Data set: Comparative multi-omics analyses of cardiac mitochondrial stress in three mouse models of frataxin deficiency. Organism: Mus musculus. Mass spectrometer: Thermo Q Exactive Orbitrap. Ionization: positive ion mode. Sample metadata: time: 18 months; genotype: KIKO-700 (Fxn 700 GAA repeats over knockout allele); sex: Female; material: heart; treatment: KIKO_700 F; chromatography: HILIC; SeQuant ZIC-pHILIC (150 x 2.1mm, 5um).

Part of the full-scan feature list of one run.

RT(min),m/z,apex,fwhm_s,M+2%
5.40,154.061,4.1e4,8,-
5.42,160.062,3.2e5,23,-
5.42,119.035,2.5e5,13,-
5.42,611.122,1.4e5,20,-
5.42,331.112,1.3e5,14,-
5.42,136.054,1.3e5,9,-
5.42,250.051,1.0e5,19,-
5.43,268.072,2.2e5,19,-
5.43,73.028,1.1e5,7,-
5.43,391.121,8.7e4,14,-
5.43,180.102,7.2e4,20,-
5.43,275.017,7.0e4,7,-
5.45,134.118,3.0e5,16,-
5.45,136.056,2.5e5,7,-
5.45,164.092,2.3e5,17,-
5.45,573.148,2.2e5,19,-
5.45,146.165,1.9e5,29,-
5.45,634.171,1.4e5,19,-
5.45,172.112,5.5e4,21,-
5.47,372.076,2.3e5,30,-
5.47,268.012,1.1e5,11,-
5.47,268.199,9.2e4,8,-
5.47,129.066,8.9e4,94,-
5.47,279.155,8.9e4,14,-
5.47,610.126,8.9e4,7,-
5.47,637.145,5.6e4,7,-
5.47,142.948,3.0e4,7,-
5.49,74.096,2.3e5,8,-
5.49,229.155,1.2e5,23,-
5.49,302.196,1.1e5,17,-
5.49,128.107,9.9e4,40,-
5.49,194.085,6.0e4,16,-
5.49,116.143,5.9e4,45,-
5.49,579.152,5.3e4,19,-
5.51,280.091,9.0e4,11,-
5.51,246.171,7.5e4,13,-
5.51,408.102,7.1e4,15,-
5.51,326.207,5.9e4,28,-
5.51,714.443,4.2e4,20,-
5.51,429.080,4.1e4,11,-
5.53,117.139,1.6e5,12,-
5.53,107.967,1.4e5,32,-
5.53,424.031,1.1e5,12,-
5.53,143.118,5.4e4,36,-
5.53,248.164,4.9e4,5,-
5.53,405.036,4.5e4,10,-
5.53,347.150,4.0e4,5,-
5.53,411.077,3.7e4,11,-
5.53,301.138,2.9e4,10,-
5.55,136.058,2.5e5,12,-
5.55,290.196,2.1e5,14,-
5.55,279.094,1.9e5,12,-
5.55,212.059,1.0e5,12,-
5.55,148.994,9.7e4,11,-
5.55,113.071,9.4e4,24,-
5.55,80.948,9.3e4,11,-
5.55,413.103,8.5e4,9,-
5.55,388.054,7.8e4,14,-
5.55,451.049,7.4e4,18,-
5.55,188.092,5.5e4,20,-
5.55,399.986,4.9e4,11,-
5.55,214.144,4.5e4,14,-
5.55,196.994,4.1e4,19,-
5.55,408.053,3.7e4,11,-
5.55,160.097,3.6e4,15,-
5.55,330.066,3.6e4,7,-
5.58,274.089,2.7e5,10,-
5.58,448.075,1.2e5,17,-
5.58,206.102,8.9e4,26,-
5.58,427.005,7.1e4,18,-
5.58,317.131,7.1e4,7,-
5.58,158.165,5.8e4,12,-
5.58,136.070,5.6e4,13,-
5.58,373.079,5.5e4,10,-
5.58,353.069,4.0e4,12,-
5.58,367.076,3.9e4,6,-
5.58,106.046,3.8e4,6,-
5.58,165.926,3.7e4,9,-
5.58,224.165,3.5e4,34,-
5.58,192.944,3.5e4,14,-
5.58,394.095,3.4e4,7,-
5.58,387.070,2.9e4,11,-
5.58,346.238,2.8e4,7,-
5.60,136.057,2.6e5,20,-
5.60,275.110,1.2e5,12,-
5.60,158.044,7.1e4,12,-
5.60,182.191,3.6e4,38,-
5.60,162.113,3.1e4,37,-
5.60,435.072,2.8e4,9,-
5.60,181.097,2.8e4,21,-
5.62,180.138,2.5e5,45,-
5.62,136.067,2.5e5,10,-
5.62,298.186,1.3e5,9,-
5.62,146.019,1.1e5,44,-
5.62,270.155,8.8e4,15,-
5.62,186.995,7.3e4,37,-
5.62,220.064,5.3e4,10,-
5.62,201.088,4.6e4,18,-
5.62,227.223,4.0e4,19,-
5.62,255.097,2.9e4,9,-
5.62,96.056,2.9e4,47,-
5.64,236.165,2.9e5,28,-
5.64,176.140,1.6e5,11,-
5.64,166.086,1.1e5,37,-
5.64,257.113,1.0e5,15,-
5.64,196.097,6.8e4,15,-
5.64,253.129,6.7e4,11,-
5.64,200.165,6.6e4,15,-
5.64,252.108,5.4e4,13,-
5.64,101.107,3.0e4,34,-
5.64,150.078,3.0e4,35,-
5.64,153.090,3.0e4,9,-
5.64,157.109,2.9e4,22,-
5.66,136.069,1.7e5,11,-
5.66,249.121,6.8e4,10,-
5.66,381.163,3.5e4,9,-
5.66,162.076,2.9e4,30,-
5.66,686.201,2.7e4,26,-
5.68,114.062,8.4e4,10,-
5.70,114.061,1.3e5,14,-
5.70,126.066,9.0e4,45,-
5.70,171.138,3.6e4,52,-
5.70,232.116,2.9e4,19,-
5.70,130.061,2.7e4,38,-
5.72,128.954,1.7e5,31,-
5.72,136.075,4.5e4,40,-
5.72,172.097,3.4e4,37,-
5.72,195.113,2.7e4,17,-
5.74,177.075,1.4e5,18,-
5.74,114.070,1.2e5,19,-
5.74,274.165,7.6e4,15,-
5.74,237.168,5.2e4,19,-
5.74,195.088,2.8e4,36,-
5.77,271.093,5.6e4,18,-
5.77,86.071,4.4e4,17,-
5.77,140.034,4.0e4,22,-
5.77,293.075,3.5e4,19,-
5.79,152.022,1.5e5,18,-
5.79,249.107,1.5e5,13,-
5.79,196.064,1.1e5,16,-
5.79,262.982,1.0e5,25,-
5.79,170.118,3.0e4,25,-
5.81,115.063,3.1e5,16,-
5.81,74.096,2.6e5,42,-
5.81,104.992,2.1e5,52,-
5.81,228.123,6.4e4,13,-
5.81,179.994,4.5e4,32,-
5.81,111.092,4.4e4,48,-
5.81,207.124,3.4e4,33,-
5.81,125.090,3.4e4,40,-
5.81,188.128,3.2e4,23,-
5.81,130.123,3.1e4,24,-
5.81,147.076,2.7e4,49,-
5.83,114.062,1.7e5,14,-
5.83,114.072,8.7e4,17,-
5.83,143.082,6.6e4,42,-
5.83,136.112,6.5e4,44,-
5.83,106.086,3.7e4,36,-
5.85,192.102,3.0e5,24,-
5.85,123.079,5.5e4,35,-
5.85,166.073,4.9e4,16,-
5.85,253.061,4.3e4,14,-
5.85,109.076,3.7e4,38,-
5.88,175.144,2.6e5,14,-
5.88,247.004,9.4e4,22,-
5.88,198.011,3.9e4,26,-
5.88,158.013,3.4e4,41,-
5.90,222.005,3.0e5,43,-
5.90,225.030,1.2e5,38,-
5.90,209.052,4.3e4,26,-
5.90,204.995,4.3e4,36,-
5.90,329.007,3.6e4,22,-
5.90,238.987,3.2e4,18,-
5.90,220.971,2.9e4,23,-
5.92,206.028,1.1e5,38,-
5.92,208.097,7.4e4,17,-
5.92,235.129,4.5e4,14,-
5.92,233.197,4.4e4,18,-
5.92,182.081,3.9e4,31,-
5.92,304.008,3.0e4,25,-
5.94,145.097,3.1e4,41,-
5.96,85.028,8.8e4,8,-
5.96,180.978,3.8e4,32,-
5.96,148.097,3.5e4,44,-
5.96,256.095,3.4e4,10,-
5.96,146.060,3.3e4,85,-
5.96,182.026,3.0e4,32,-
5.96,183.025,2.9e4,41,-
5.98,219.137,2.0e5,14,-
5.98,159.065,1.5e5,14,-
5.98,144.102,1.2e5,18,-
5.98,122.547,6.8e4,8,-
5.98,151.087,6.2e4,43,-
5.98,146.111,6.0e4,8,-
5.98,181.047,5.0e4,10,-
5.98,157.097,4.3e4,28,-
6.00,137.071,8.5e4,21,-
6.00,125.107,7.7e4,85,-
6.00,212.074,6.9e4,14,-
6.00,170.096,5.2e4,27,-
6.00,193.002,4.9e4,36,-
6.00,385.075,3.7e4,16,-
6.00,447.030,3.4e4,18,-
6.00,311.022,2.9e4,13,-
6.03,270.170,6.1e4,12,-
6.03,406.053,4.5e4,16,-
6.03,431.052,3.3e4,9,-
6.03,294.228,3.1e4,22,-
6.03,375.249,3.0e4,5,-
6.05,218.148,2.6e5,17,-
6.05,180.099,1.1e5,13,-
6.05,268.998,8.7e4,15,-
6.05,218.121,7.3e4,17,-
6.05,87.044,6.4e4,18,-
6.05,267.058,4.6e4,14,-
6.05,327.015,4.1e4,11,-
6.05,303.228,3.8e4,11,-
6.05,146.980,3.7e4,25,-
6.05,147.115,3.7e4,14,-
6.05,135.055,3.7e4,37,-
6.05,425.048,3.6e4,19,-
6.05,103.131,3.4e4,18,-
6.05,180.066,3.1e4,47,-
6.05,685.203,2.9e4,10,-
6.05,207.018,2.8e4,15,-
6.05,126.022,2.7e4,24,-
6.07,140.002,2.6e5,42,-
6.07,218.153,1.5e5,14,-
6.07,275.075,5.8e4,11,-
6.07,113.035,5.8e4,20,-
6.07,174.076,4.7e4,29,-
6.07,390.076,4.7e4,15,-
6.07,196.108,4.1e4,13,-
6.07,156.102,3.1e4,75,-
6.07,555.092,3.0e4,11,-
6.07,201.124,2.9e4,41,-
6.09,226.083,4.6e4,11,-
6.09,188.035,4.1e4,6,-
6.09,585.051,3.0e4,13,-
6.11,138.055,2.3e5,16,-
6.11,446.286,8.8e4,10,-
6.11,568.120,6.7e4,9,-
6.11,146.122,5.7e4,14,-
6.11,248.064,4.9e4,8,-
6.11,612.070,4.8e4,13,-
6.11,152.057,3.8e4,32,-
6.11,108.068,3.7e4,45,-
6.11,136.039,2.9e4,28,-
6.13,105.042,4.0e5,8,-
6.13,289.041,1.8e5,18,-
6.13,327.067,1.5e5,16,-
6.13,368.094,1.1e5,16,-
6.13,386.265,1.0e5,11,-
6.13,117.102,8.3e4,24,-
6.13,343.045,7.9e4,18,-
6.13,100.112,6.0e4,38,-
6.13,215.139,5.7e4,14,-
6.13,242.053,5.2e4,27,-
6.13,587.114,5.0e4,8,-
6.13,199.108,4.6e4,25,-
6.13,536.165,3.9e4,40,-
6.13,344.049,3.8e4,15,-
6.13,593.118,3.8e4,10,-
6.13,112.076,3.7e4,37,-
6.13,245.076,3.7e4,13,-
6.13,234.133,3.0e4,8,-
6.13,360.027,2.7e4,15,-
6.13,118.065,2.7e4,38,-
6.15,384.071,2.4e5,16,-
6.15,325.017,1.4e5,16,-
6.15,263.136,8.0e4,16,-
6.15,571.137,4.2e4,11,-
6.15,121.040,3.9e4,13,-
6.15,609.096,3.5e4,11,-
6.15,141.102,2.7e4,33,-
6.17,175.045,2.0e5,13,-
6.17,216.072,1.4e5,11,-
6.17,469.302,1.1e5,10,-
6.17,134.060,8.6e4,20,-
6.17,387.046,6.7e4,14,-
6.17,304.176,6.3e4,94,-
6.17,242.152,5.0e4,20,-
6.17,349.049,3.8e4,6,-
6.17,161.092,3.0e4,13,-
6.19,232.049,2.3e5,14,-
6.19,72.080,1.3e5,18,-
6.19,374.265,7.7e4,9,-
6.19,354.285,5.7e4,86,-
6.19,197.027,4.6e4,10,-
6.19,369.096,4.6e4,5,-
6.19,292.163,4.3e4,13,-
6.19,169.097,3.9e4,52,-
6.19,759.222,3.9e4,46,-
6.19,202.107,3.5e4,9,-
6.19,281.030,3.5e4,14,-
6.19,213.004,2.8e4,11,-
6.21,229.136,1.9e5,14,-
6.21,191.023,9.6e4,11,-
6.21,218.103,5.8e4,20,-
6.21,239.019,5.4e4,8,-
6.21,184.003,5.2e4,8,-
6.21,163.050,4.3e4,6,-
6.21,159.100,4.0e4,45,-
6.21,230.000,3.8e4,11,-
6.21,162.128,3.3e4,14,-
6.21,125.083,2.8e4,15,-
6.24,267.111,1.5e5,13,-
6.24,88.076,1.2e5,84,-
6.24,83.063,5.4e4,27,-
6.24,83.058,4.8e4,38,-
6.24,220.133,4.0e4,16,-
6.24,213.054,3.1e4,8,-
6.26,105.042,4.0e5,14,-
6.26,182.104,2.5e5,19,-
6.26,142.086,1.5e5,15,-
6.26,70.065,1.3e5,16,-
6.26,224.088,5.4e4,35,-
6.26,368.149,5.4e4,11,-
6.26,434.195,5.0e4,11,-
6.26,128.082,4.3e4,77,-
6.26,352.171,4.2e4,10,-
6.26,126.128,4.0e4,6,-
6.28,137.040,2.6e5,9,-
6.28,479.284,6.0e4,9,-
6.28,172.170,4.4e4,8,-
6.28,333.140,3.9e4,11,-
6.28,170.081,3.7e4,24,-
6.30,137.040,3.1e5,8,-
6.30,137.037,8.1e4,11,-
6.32,137.053,1.1e5,19,-
6.32,317.017,7.8e4,20,-
6.32,159.020,6.4e4,11,-
6.32,139.053,5.3e4,14,-
6.32,202.992,5.3e4,23,-
6.32,159.034,5.1e4,16,-
6.32,109.076,4.2e4,33,-
6.32,255.024,3.8e4,15,-
6.32,140.069,3.8e4,20,-
6.32,179.082,3.5e4,9,-
6.32,206.118,2.8e4,8,-
6.34,204.123,1.5e5,14,-
6.34,222.037,1.2e5,16,-
6.34,347.008,1.0e5,13,-
6.34,244.006,6.4e4,18,-
6.34,196.984,6.0e4,14,-
6.34,164.136,3.7e4,37,-
6.34,114.070,3.1e4,16,-
6.34,832.239,3.0e4,29,-
6.34,349.005,2.9e4,10,-
6.36,317.048,8.8e4,14,-
6.36,119.035,7.4e4,11,-
6.36,271.002,6.3e4,17,-
6.36,231.084,6.3e4,10,-
6.36,192.105,6.0e4,13,-
6.36,358.049,4.8e4,13,-
6.36,155.118,4.1e4,13,-
6.36,483.046,3.8e4,9,-
6.36,162.055,3.6e4,26,-
6.36,154.061,3.1e4,33,-
6.36,513.095,3.0e4,10,-
6.38,154.072,1.6e5,18,-
6.38,355.075,1.6e5,13,20
6.38,292.058,5.4e4,8,-
6.38,281.066,3.8e4,14,-
6.38,111.092,3.7e4,33,-
6.38,507.091,3.5e4,9,-
6.38,153.139,3.4e4,48,-
6.38,162.128,3.1e4,6,-
6.40,160.025,1.3e5,19,-
6.40,311.040,1.3e5,15,-
6.40,160.062,8.8e4,18,-
6.40,196.064,7.1e4,14,-
6.40,352.058,6.5e4,11,-
6.40,171.076,5.0e4,43,-
6.40,240.109,4.6e4,20,-
6.40,150.092,3.7e4,27,-
6.40,292.972,3.7e4,18,-
6.40,312.028,3.1e4,6,-
6.42,371.052,3.3e5,14,-
6.42,224.039,1.6e5,9,-
6.42,260.063,1.6e5,18,-
6.42,374.027,1.5e5,13,-
6.42,393.034,6.6e4,14,-
6.42,159.021,6.2e4,14,-
6.42,296.063,6.1e4,14,-
6.42,282.043,5.4e4,17,-
6.42,242.064,5.1e4,19,-
6.42,216.050,4.8e4,6,-
6.42,353.025,4.7e4,5,-
6.42,377.057,4.4e4,13,-
6.42,447.070,4.3e4,6,-
6.42,201.052,4.2e4,16,-
6.42,380.044,3.8e4,15,-
6.42,168.123,3.7e4,45,-
6.42,431.092,3.6e4,6,-
6.42,336.080,3.6e4,8,-
6.42,262.060,3.4e4,13,-
6.45,279.069,2.3e5,17,-
6.45,137.059,6.7e4,30,-
6.45,176.533,6.0e4,9,-
